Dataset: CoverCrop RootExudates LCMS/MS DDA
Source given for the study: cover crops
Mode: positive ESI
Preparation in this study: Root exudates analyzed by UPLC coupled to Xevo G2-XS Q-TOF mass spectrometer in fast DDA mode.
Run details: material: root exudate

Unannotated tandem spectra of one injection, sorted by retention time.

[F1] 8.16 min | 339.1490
151.074,0.476|180.087,1.000|191.065,0.429|223.129,0.556|224.140,0.397|236.093,0.397|242.120,0.508|252.147,0.445|257.138,0.556|270.230,0.619|290.071,0.571|298.140,0.810|299.121,0.508|303.127,0.429

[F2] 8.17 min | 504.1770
183.079,0.738|184.083,0.092|198.053,0.948|198.070,1.000|199.057,0.083|199.069,0.216|212.079,0.053|298.110,0.141|298.120,0.375|299.126,0.048|342.154,0.071|381.140,0.073|404.184,0.046|442.159,0.056

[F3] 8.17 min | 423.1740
107.088,0.306|129.101,0.286|145.073,1.000|184.088,0.327|197.170,0.418|199.091,0.306|213.164,0.286|254.212,0.388|305.157,0.255|314.058,0.265|337.233,0.520|361.097,0.286|403.161,0.265|405.244,0.306

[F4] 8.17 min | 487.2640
100.116,0.787|124.078,0.836|129.061,0.475|171.088,0.656|180.101,0.852|220.139,0.672|230.059,0.475|237.122,0.475|321.143,0.771|335.186,0.557|373.246,0.754|406.919,0.492|427.240,1.000|447.210,0.492

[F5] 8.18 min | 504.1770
183.079,0.860|198.055,1.000|198.066,0.883|199.053,0.067|199.064,0.094|270.121,0.127|270.132,0.068|298.119,0.470|298.132,0.140|299.125,0.051|445.810,0.047|474.185,0.177|474.205,0.069|487.288,0.079

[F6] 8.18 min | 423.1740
130.070,1.000|155.083,0.446|185.038,0.446|205.022,0.662|226.032,0.459|250.826,0.527|253.126,0.581|279.186,0.419|293.104,0.459|325.122,0.581|335.272,0.716|341.209,0.864|341.247,0.459|383.209,0.446

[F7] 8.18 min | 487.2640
112.117,0.312|114.096,0.360|182.085,0.350|192.033,0.397|217.163,0.795|277.161,0.322|308.309,0.587|373.129,0.416|439.338,0.350|441.188,1.000|441.308,0.350|441.335,0.468|443.164,0.322|457.271,0.322

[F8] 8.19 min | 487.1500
100.114,0.653|149.031,0.778|185.087,0.569|203.160,0.514|225.176,0.528|271.098,0.833|282.934,0.542|319.201,0.542|340.178,0.903|341.262,0.625|355.173,0.514|376.181,0.639|425.188,0.583|441.340,1.000

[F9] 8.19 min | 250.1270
91.057,0.060|93.075,0.051|107.085,0.074|126.100,0.049|145.098,0.039|159.012,0.042|177.071,0.041|208.113,0.293|220.109,0.074|221.121,1.000|222.122,0.181|235.134,0.125|235.147,0.075|250.125,0.041

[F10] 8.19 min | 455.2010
107.968,0.415|198.106,0.462|208.124,0.616|249.124,0.554|276.206,0.677|323.206,0.616|329.186,1.000|345.674,0.908|353.153,0.415|373.179,0.846|393.167,0.507|403.268,0.585|415.206,0.446|437.223,0.692

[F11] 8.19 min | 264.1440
85.105,0.142|143.048,0.158|176.070,0.176|205.056,0.135|208.131,0.150|221.041,0.161|222.126,0.345|231.112,0.154|235.086,0.142|235.141,1.000|236.135,0.148|236.142,0.339|249.159,0.510|264.141,0.364

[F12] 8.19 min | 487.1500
161.135,0.559|163.028,0.662|203.156,0.603|217.169,0.706|249.147,0.529|250.170,0.721|297.205,0.617|392.232,0.559|394.284,0.632|409.310,0.897|423.319,0.662|425.179,1.000|441.178,0.588|470.328,0.559

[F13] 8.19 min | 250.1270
135.122,0.069|145.100,0.103|163.116,0.151|173.106,0.077|208.115,0.299|220.113,0.245|221.040,0.095|221.118,1.000|221.127,0.342|222.124,0.125|222.136,0.072|234.129,0.070|235.128,0.224|235.140,0.225

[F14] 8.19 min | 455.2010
105.075,0.482|151.080,0.750|159.126,0.554|171.121,0.714|195.074,0.697|237.084,0.697|237.189,0.625|265.134,0.804|316.225,0.536|344.172,0.572|354.172,1.000|409.264,0.732|437.210,0.786|442.412,0.697

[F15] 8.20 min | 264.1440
127.065,0.243|149.029,0.518|168.088,0.115|177.054,0.165|206.105,0.160|223.150,0.148|235.135,1.000|236.137,0.410|246.095,0.177|248.113,0.148|248.152,0.128|249.116,0.123|249.152,0.457|249.165,0.325

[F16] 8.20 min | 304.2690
58.066,0.050|91.054,1.000|92.062,0.063|212.238,0.780|213.242,0.129

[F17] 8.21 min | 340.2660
93.074,1.000|117.073,0.870|128.059,0.481|145.049,0.444|159.120,0.555|170.091,0.722|170.955,0.907|186.102,0.796|193.093,0.537|212.114,0.704|254.119,0.685|258.141,0.481|299.116,0.500|300.264,0.555

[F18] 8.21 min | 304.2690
91.055,1.000|212.238,0.698|213.241,0.062

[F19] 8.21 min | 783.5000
133.082,0.010|447.217,0.010|451.090,0.016|468.401,0.029|558.815,0.010|578.888,0.016|642.213,0.019|697.351,0.016|739.299,0.010|749.413,0.015|755.422,0.029|766.248,0.012|775.202,0.011|783.510,1.000

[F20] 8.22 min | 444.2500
121.111,0.075|123.118,0.111|124.041,0.114|126.057,0.098|144.063,0.078|149.141,0.088|288.169,0.134|290.176,0.085|328.198,0.171|364.068,0.081|398.266,1.000|398.280,0.367|399.275,0.236|426.266,0.119

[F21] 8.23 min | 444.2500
142.049,0.142|161.131,0.109|204.107,0.140|278.862,0.142|290.175,0.186|303.247,0.142|380.253,0.153|380.270,0.138|381.258,0.148|398.272,1.000|399.269,0.351|399.289,0.136|404.241,0.123|427.266,0.160

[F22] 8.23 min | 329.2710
103.014,0.186|148.126,0.177|163.113,1.000|163.121,0.275|191.109,0.842|192.123,0.231|202.102,0.208|228.176,0.173|240.128,0.297|271.171,0.173|271.875,0.231|289.167,0.687|312.263,0.315|312.279,0.540

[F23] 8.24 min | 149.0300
77.039,1.000|77.044,0.219|105.033,0.518|105.040,0.128

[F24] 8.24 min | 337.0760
108.045,0.540|121.065,0.635|123.125,0.555|127.044,0.635|129.057,0.730|161.999,0.476|177.015,0.587|205.116,0.571|221.167,0.524|246.206,0.746|249.148,0.603|249.192,0.524|261.198,1.000|291.191,0.571

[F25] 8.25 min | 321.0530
93.055,0.112|105.032,0.127|105.036,0.125|105.042,0.120|129.059,0.161|149.061,1.000|150.064,0.122|159.102,0.078|163.079,0.074|199.087,0.065|199.100,0.465|220.137,0.063|251.079,0.080|303.201,0.078

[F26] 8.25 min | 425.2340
107.054,0.476|135.080,0.461|155.021,0.538|209.168,0.384|235.232,0.430|285.240,1.000|285.253,0.922|298.112,0.491|323.034,0.399|344.145,0.461|361.143,0.753|365.114,0.415|381.259,0.384|407.273,0.399

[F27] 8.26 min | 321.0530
105.033,0.322|105.038,0.563|109.104,0.181|129.057,0.207|149.053,0.219|149.060,0.676|149.071,0.287|150.063,0.516|190.137,0.176|199.098,1.000|206.097,0.181|265.016,0.176|277.066,0.176|306.156,0.303

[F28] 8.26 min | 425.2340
128.064,0.277|136.090,0.426|196.213,0.327|200.127,0.515|231.178,0.257|241.112,0.277|252.068,0.327|285.239,1.000|288.206,0.297|296.713,0.297|297.249,0.346|301.170,0.267|344.216,0.386|389.135,0.327

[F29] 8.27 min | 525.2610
271.158,0.648|287.207,0.702|335.223,0.784|344.246,0.648|354.278,0.675|370.160,0.675|372.904,1.000|382.117,0.702|409.707,0.892|434.316,0.811|446.271,0.702|485.174,0.648|485.228,0.730|495.227,0.919

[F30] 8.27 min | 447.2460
222.201,0.687|238.106,0.463|259.125,0.538|317.210,0.433|320.126,0.433|322.225,0.836|355.274,0.985|385.272,0.478|406.205,1.000|406.222,0.687|428.505,0.597|430.238,0.597|430.263,0.657|447.242,0.702

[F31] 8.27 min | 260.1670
116.934,0.234|119.084,0.308|120.080,0.355|136.930,0.348|136.944,0.241|141.016,0.261|173.131,0.315|175.147,0.435|200.054,0.563|217.089,0.321|230.104,0.301|245.117,1.000|246.053,0.275|247.067,0.275

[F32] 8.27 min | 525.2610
77.039,0.666|218.159,1.000|259.090,0.691|266.988,0.619|303.147,0.643|351.191,0.834|372.739,0.881|374.156,0.953|438.236,0.881|439.213,0.666|485.254,1.000|490.941,0.762|508.248,0.691|515.333,0.643

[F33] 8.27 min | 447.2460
95.096,1.000|218.095,0.569|240.098,0.569|292.124,0.776|294.107,0.569|302.180,0.517|341.207,0.793|365.116,0.690|366.159,0.656|401.195,0.517|411.311,0.983|412.181,0.569|417.164,0.586|429.281,0.656

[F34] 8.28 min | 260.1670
83.088,1.000|95.085,0.305|121.076,0.400|136.936,0.371|142.118,0.381|147.121,0.457|151.117,0.362|178.102,0.571|189.063,0.371|189.119,0.314|204.147,0.343|205.103,0.457|231.126,0.495|245.121,0.828

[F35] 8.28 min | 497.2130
110.035,0.255|123.042,0.089|123.048,0.052|210.088,1.000|211.093,0.091|309.132,0.170|311.155,0.068

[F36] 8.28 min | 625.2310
85.068,0.132|195.072,0.106|251.067,0.106|281.099,0.768|281.114,0.161|349.099,0.170|367.126,0.271|367.139,0.454|367.151,0.271|368.144,0.238|453.170,0.723|458.244,0.113|539.216,1.000|540.224,0.260

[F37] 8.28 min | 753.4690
116.111,1.000|147.084,0.508|169.790,0.446|351.839,0.446|352.225,0.462|391.161,0.677|476.738,0.446|494.256,0.431|617.232,0.462|624.951,0.431|639.313,0.569|653.832,0.707|656.675,0.415|726.726,0.523

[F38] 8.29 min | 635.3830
109.033,0.618|293.220,0.673|431.292,0.582|460.754,0.854|476.757,0.600|546.323,0.564|572.330,0.691|574.845,0.873|590.276,0.618|594.088,0.618|594.801,1.000|595.241,0.654|617.409,0.618|626.856,0.782

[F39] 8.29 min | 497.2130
110.032,0.096|110.038,0.135|123.042,0.068|210.087,1.000|211.090,0.054|211.097,0.057|309.135,0.135|311.150,0.082|312.155,0.031|397.188,0.053

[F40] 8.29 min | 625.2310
281.095,0.304|281.107,0.429|348.201,0.190|367.136,1.000|367.152,0.421|427.260,0.139|453.161,0.310|453.184,0.974|454.171,0.183|466.311,0.143|539.209,0.465|539.230,0.255|607.205,0.143|610.808,0.143

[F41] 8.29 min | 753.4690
184.072,0.065|279.149,0.074|368.664,0.074|523.257,0.089|533.277,0.085|547.622,0.074|547.769,0.062|563.736,0.091|576.281,0.082|598.213,0.071|626.313,0.065|674.348,0.065|745.276,0.105|753.466,1.000

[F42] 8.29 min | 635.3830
178.053,0.122|219.203,0.098|282.075,0.131|329.107,0.169|368.121,0.202|384.184,0.117|441.234,0.122|471.163,0.098|561.243,0.113|567.243,0.117|574.804,0.342|595.143,0.173|607.326,0.155|635.382,1.000

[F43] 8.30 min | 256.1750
95.086,0.102|121.103,0.051|170.096,0.076|171.106,1.000|172.077,0.071|172.110,0.053|184.108,0.076|186.093,0.055|200.147,0.081|212.144,0.053|213.151,0.063|227.110,0.121|238.161,0.053|238.172,0.071

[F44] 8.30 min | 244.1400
83.090,0.033|93.068,0.038|115.052,0.039|117.070,0.087|119.085,0.098|144.081,0.324|145.064,0.245|145.077,0.058|146.069,0.042|147.066,0.030|162.092,1.000|172.118,0.032|221.097,0.046

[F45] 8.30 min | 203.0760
91.051,0.091|91.057,0.170|91.064,0.095|109.002,0.091|116.068,0.114|119.084,0.107|119.091,0.057|128.072,0.062|129.072,0.163|129.077,0.046|130.077,0.066|131.085,1.000|132.089,0.142|146.099,0.074

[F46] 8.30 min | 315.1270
95.089,0.482|107.087,0.529|108.062,0.600|163.110,0.541|166.127,0.482|187.116,1.000|187.142,0.690|191.172,0.565|192.914,0.659|204.148,0.471|258.224,0.670|259.222,0.447|297.248,0.518|298.254,0.706

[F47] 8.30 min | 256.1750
109.102,0.079|143.093,0.071|171.103,1.000|184.112,0.091|184.120,0.214|199.101,0.065|199.133,0.084|200.113,0.364|223.131,0.078|223.142,0.078|227.106,0.224|238.157,0.174|242.131,0.079|256.174,0.471

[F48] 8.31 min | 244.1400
80.066,0.039|95.086,0.042|117.068,0.053|144.083,0.187|145.066,0.056|145.092,0.048|146.073,0.048|147.091,0.039|162.092,1.000|162.103,0.167|163.107,0.042|203.078,0.065|210.146,0.039|215.159,0.036

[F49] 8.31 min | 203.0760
91.055,0.184|129.072,0.098|130.071,0.062|131.063,0.039|131.088,1.000|132.087,0.056|132.093,0.160|133.078,0.054|150.010,0.031|158.068,0.052

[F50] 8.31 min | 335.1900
104.082,0.453|123.078,0.480|141.130,0.440|147.125,1.000|152.040,0.547|159.085,0.533|171.126,0.547|191.040,0.453|209.136,0.840|234.148,0.507|235.146,0.413|275.171,0.587|277.173,0.494|335.188,0.587

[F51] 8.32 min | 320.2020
105.035,0.429|105.075,0.864|116.020,0.381|144.054,0.440|164.875,0.321|193.105,0.631|214.164,0.417|239.096,0.309|262.098,0.333|262.176,1.000|274.146,0.297|279.138,0.797|302.254,0.369|302.280,0.500

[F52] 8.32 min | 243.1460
69.071,0.108|81.071,0.198|95.084,0.103|95.091,0.151|98.040,0.186|110.106,0.133|117.075,0.171|119.079,0.118|121.101,0.108|130.071,0.080|144.081,0.141|162.094,1.000|184.129,0.088|215.126,0.083

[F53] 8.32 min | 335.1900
95.047,0.530|151.091,0.394|153.135,0.439|155.142,1.000|183.028,0.985|194.129,0.424|220.139,0.424|233.119,0.591|275.163,0.606|291.222,0.636|295.127,0.561|317.214,0.576|321.095,0.500|333.082,0.409

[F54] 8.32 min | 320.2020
91.055,0.481|107.966,0.520|190.053,0.390|248.156,0.455|262.075,0.390|262.089,0.909|279.153,1.000|279.173,0.468|280.132,0.845|282.218,0.481|285.241,0.533|302.187,0.481|302.284,0.715|305.216,0.675

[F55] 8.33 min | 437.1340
121.031,0.087|121.065,0.088|123.054,0.052|165.058,0.093|171.086,0.055|177.117,0.041|198.108,0.040|215.126,0.043|237.093,0.171|281.084,1.000|282.082,0.090|282.094,0.050|331.141,0.044|393.255,0.044

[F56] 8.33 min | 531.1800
93.069,0.049|121.066,0.102|121.073,0.039|135.081,0.336|281.082,0.720|282.086,0.040|331.132,0.154|375.125,0.604|375.168,0.031|376.127,0.125|419.148,1.000|420.157,0.328|485.201,0.034

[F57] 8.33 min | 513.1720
93.074,0.079|121.029,0.282|135.084,0.379|226.057,0.156|237.101,0.103|281.087,0.632|282.083,0.167|331.137,0.458|375.127,1.000|375.170,0.079|376.125,0.146|415.163,0.124|467.203,0.099|495.186,0.077

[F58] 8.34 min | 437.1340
115.053,0.037|121.029,0.120|121.037,0.069|127.079,0.070|197.069,0.066|237.096,0.303|239.211,0.037|281.080,1.000|281.095,0.335|281.110,0.046|392.402,0.038|393.268,0.070|394.269,0.039|397.149,0.054

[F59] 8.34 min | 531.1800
117.102,0.078|121.029,0.108|121.069,0.120|123.047,0.065|135.078,0.194|281.077,0.458|282.083,0.164|332.133,0.092|332.145,0.066|375.126,0.395|375.147,0.095|376.129,0.166|419.150,1.000|420.164,0.283

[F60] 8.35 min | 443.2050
78.909,0.245|203.106,0.170|213.132,0.221|213.140,0.138|231.143,0.299|248.145,0.199|259.140,0.229|263.163,0.309|279.834,0.143|291.164,1.000|319.154,0.216|323.183,0.186|341.727,0.143|362.175,0.159

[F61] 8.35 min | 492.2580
231.137,0.068|242.129,0.066|259.136,0.166|263.158,0.142|273.153,0.133|287.129,0.065|291.160,0.150|301.150,0.142|319.151,0.303|320.170,0.108|323.179,0.174|323.192,0.206|351.183,1.000|355.218,0.081

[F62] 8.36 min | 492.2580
129.095,0.078|231.138,0.087|263.162,0.149|291.159,0.399|292.165,0.081|319.156,0.322|319.172,0.089|323.180,0.171|323.192,0.103|351.181,1.000|352.165,0.069|352.183,0.134|355.215,0.191|383.210,0.096

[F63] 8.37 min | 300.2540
58.061,0.148|91.058,0.084|104.068,1.000|104.076,0.968|117.004,0.292|129.073,0.180|155.094,0.096|172.115,0.115|186.136,0.104|195.115,0.118|243.200,0.149|257.116,0.110|260.209,0.077|282.226,0.152

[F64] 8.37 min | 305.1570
95.092,0.060|113.035,0.912|114.019,0.043|141.029,1.000|142.029,0.066|180.102,0.073|195.113,0.085|196.099,0.057|196.112,0.043|223.107,0.743|223.125,0.121|224.112,0.083|287.265,0.041|305.160,0.046

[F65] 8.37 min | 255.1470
81.069,0.148|95.085,0.148|109.101,0.156|109.109,0.208|123.119,0.206|149.134,0.337|172.076,0.226|186.093,0.218|200.111,1.000|212.107,0.207|214.123,0.470|226.126,0.170|238.160,0.183|241.093,0.269

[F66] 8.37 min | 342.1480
93.069,0.110|106.092,0.161|135.080,0.206|173.059,1.000|216.168,0.118|243.073,0.430|243.084,0.207|244.077,0.205|244.207,0.150|255.114,0.283|257.212,0.110|263.154,0.173|301.160,0.354|324.270,0.110

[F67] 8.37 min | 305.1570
83.089,0.070|113.035,0.984|113.043,0.341|114.021,0.051|141.031,0.959|142.031,0.049|180.103,0.077|195.106,0.047|195.117,0.082|196.101,0.118|221.134,0.045|223.109,1.000|224.109,0.079|224.125,0.057

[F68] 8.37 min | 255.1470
95.085,0.100|121.103,0.102|123.117,0.091|135.117,0.094|149.136,0.088|186.089,0.075|200.108,0.491|212.103,0.063|212.112,0.080|214.123,1.000|223.136,0.102|226.124,0.516|238.159,0.094|241.096,0.242

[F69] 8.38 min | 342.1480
105.032,0.110|105.038,0.158|135.079,0.106|135.090,0.176|170.070,0.082|173.060,1.000|173.069,0.307|243.079,0.359|243.117,0.078|282.286,0.095|301.073,0.078|301.160,0.160|324.266,0.110|325.284,0.133

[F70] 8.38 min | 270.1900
169.109,0.089|185.113,0.087|185.123,0.224|186.125,0.091|198.125,0.495|198.136,0.535|199.137,1.000|200.146,0.169|212.153,0.218|213.146,0.179|213.156,0.119|237.159,0.197|252.175,0.549|253.180,0.177

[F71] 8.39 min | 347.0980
111.038,0.400|113.072,0.433|134.945,0.467|139.114,0.583|147.117,0.417|217.085,0.400|265.071,0.583|265.127,1.000|266.089,0.700|266.250,0.450|305.192,0.450|306.211,0.833|329.155,0.400|329.185,0.400

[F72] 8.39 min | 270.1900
166.072,0.102|171.120,0.098|172.111,0.098|185.120,0.684|186.141,0.135|198.128,0.663|199.140,1.000|200.144,0.287|212.143,0.283|213.152,0.170|227.164,0.107|227.175,0.178|252.176,0.651|270.187,0.225

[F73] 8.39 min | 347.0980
143.044,0.488|168.099,0.488|175.867,0.651|176.059,0.512|177.143,0.558|213.083,0.558|221.087,0.721|272.205,0.535|278.132,0.930|290.191,1.000|291.146,0.535|311.193,0.604|311.238,0.512|332.210,0.581

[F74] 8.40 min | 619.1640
149.025,0.896|171.046,0.087|189.056,0.190|207.065,1.000|247.093,0.140|339.089,0.077|355.085,0.149|395.116,0.084|396.136,0.055|413.129,0.096|453.159,0.052|561.123,0.093|561.146,0.093|562.145,0.062

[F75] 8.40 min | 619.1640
149.023,0.901|150.026,0.048|189.055,0.165|207.066,1.000|208.067,0.116|247.086,0.046|247.097,0.096|339.091,0.088|339.102,0.072|355.082,0.160|413.125,0.086|561.136,0.161|562.148,0.066|601.168,0.054

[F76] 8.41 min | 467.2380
152.114,0.486|155.113,0.359|181.094,0.379|182.016,0.320|200.038,0.350|215.063,0.291|258.162,1.000|271.089,0.330|283.168,0.291|338.797,0.437|417.054,0.282|419.374,0.427|427.150,0.291|427.273,0.320

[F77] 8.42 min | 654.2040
149.023,0.172|207.066,1.000|265.104,0.289|265.121,0.094|266.114,0.047|355.083,0.082|413.119,0.187|413.140,0.082|471.163,0.209|562.141,0.055|619.164,0.090|619.190,0.375|620.177,0.101|620.201,0.056

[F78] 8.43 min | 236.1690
67.060,0.108|81.040,0.108|81.071,0.105|92.969,0.094|95.094,0.094|107.089,0.128|177.166,0.097|192.095,0.161|207.102,0.164|219.035,0.108|220.115,0.122|221.038,0.122|221.118,1.000|222.111,0.108

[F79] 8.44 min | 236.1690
99.084,0.082|113.945,0.144|118.924,0.082|119.087,0.112|121.103,0.197|123.069,0.153|166.119,0.135|173.131,0.082|208.112,0.176|220.174,0.100|221.120,1.000|222.101,0.129|222.127,0.637|229.073,0.147

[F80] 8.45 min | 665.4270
109.105,0.414|193.079,0.372|336.260,0.572|337.287,0.400|395.148,0.457|402.188,0.471|409.115,0.443|491.339,0.786|555.080,0.443|580.723,0.457|583.304,0.372|602.280,0.429|648.280,1.000|653.247,0.471

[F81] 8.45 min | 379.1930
167.147,0.290|189.055,0.473|195.053,0.387|223.148,0.279|249.186,0.624|265.143,0.398|291.214,0.817|321.246,0.333|339.201,1.000|339.235,0.731|339.256,0.355|353.000,0.613|361.297,0.301|362.342,0.312

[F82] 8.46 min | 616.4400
59.052,0.148|115.087,0.049|117.091,1.000|175.135,0.549|176.137,0.084|233.178,0.397|327.097,0.072|393.264,0.108|422.165,0.091|518.277,0.051|535.292,0.145|564.282,0.063|599.435,0.075|607.819,0.097

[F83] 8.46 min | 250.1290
93.071,0.153|117.865,0.064|151.061,0.069|207.115,0.062|220.112,0.060|221.119,0.687|221.131,0.223|222.097,0.057|222.122,0.222|222.134,0.184|233.105,0.091|234.131,0.122|235.137,1.000|250.126,0.064

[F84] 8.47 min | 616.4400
59.052,0.084|101.101,0.091|115.074,0.211|116.111,0.086|117.091,1.000|117.100,0.281|118.095,0.118|118.103,0.202|175.137,0.490|233.175,0.180|233.188,0.203|291.215,0.117|329.211,0.141|535.294,0.156

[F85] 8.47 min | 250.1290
107.087,0.152|123.079,0.090|133.067,0.086|143.091,0.123|208.118,0.197|221.114,0.127|221.124,0.637|221.138,0.086|222.132,0.103|235.106,0.111|235.135,1.000|235.152,0.179|236.127,0.097|236.141,0.088

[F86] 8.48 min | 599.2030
115.078,0.037|117.091,0.172|175.134,0.040|311.127,1.000|312.132,0.093

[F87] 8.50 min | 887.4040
311.128,0.059|311.143,0.028|361.163,0.012|428.144,0.012|435.816,0.016|500.123,0.020|599.264,0.354|599.297,0.027|600.269,0.083|605.403,0.014|732.223,0.013|793.422,0.015|827.990,0.016|887.401,1.000

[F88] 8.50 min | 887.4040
311.116,0.024|311.130,0.049|312.131,0.013|423.420,0.019|499.238,0.013|599.258,0.238|599.279,0.100|600.262,0.094|600.282,0.055|625.576,0.019|655.876,0.013|754.856,0.017|852.300,0.015|887.405,1.000

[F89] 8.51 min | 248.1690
105.070,1.000|107.088,0.255|109.101,0.246|112.082,0.322|119.084,0.262|119.091,0.639|142.077,0.385|150.126,0.233|166.038,0.336|166.129,0.358|206.101,0.282|207.030,0.367|207.041,0.289|208.030,0.331

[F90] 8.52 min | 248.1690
79.058,0.111|79.063,0.155|81.074,0.115|91.052,0.200|105.064,0.378|105.071,0.475|107.065,0.236|119.083,0.125|123.039,0.154|147.116,0.110|149.088,0.121|207.036,1.000|233.222,0.157|246.200,0.164

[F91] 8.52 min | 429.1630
83.052,0.064|136.923,0.371|136.931,0.126|137.925,0.066|149.055,0.075|179.985,0.075|205.914,0.068|305.112,0.408|306.111,1.000|306.122,0.373|307.106,0.322|388.260,0.071|389.222,0.112|412.282,0.132
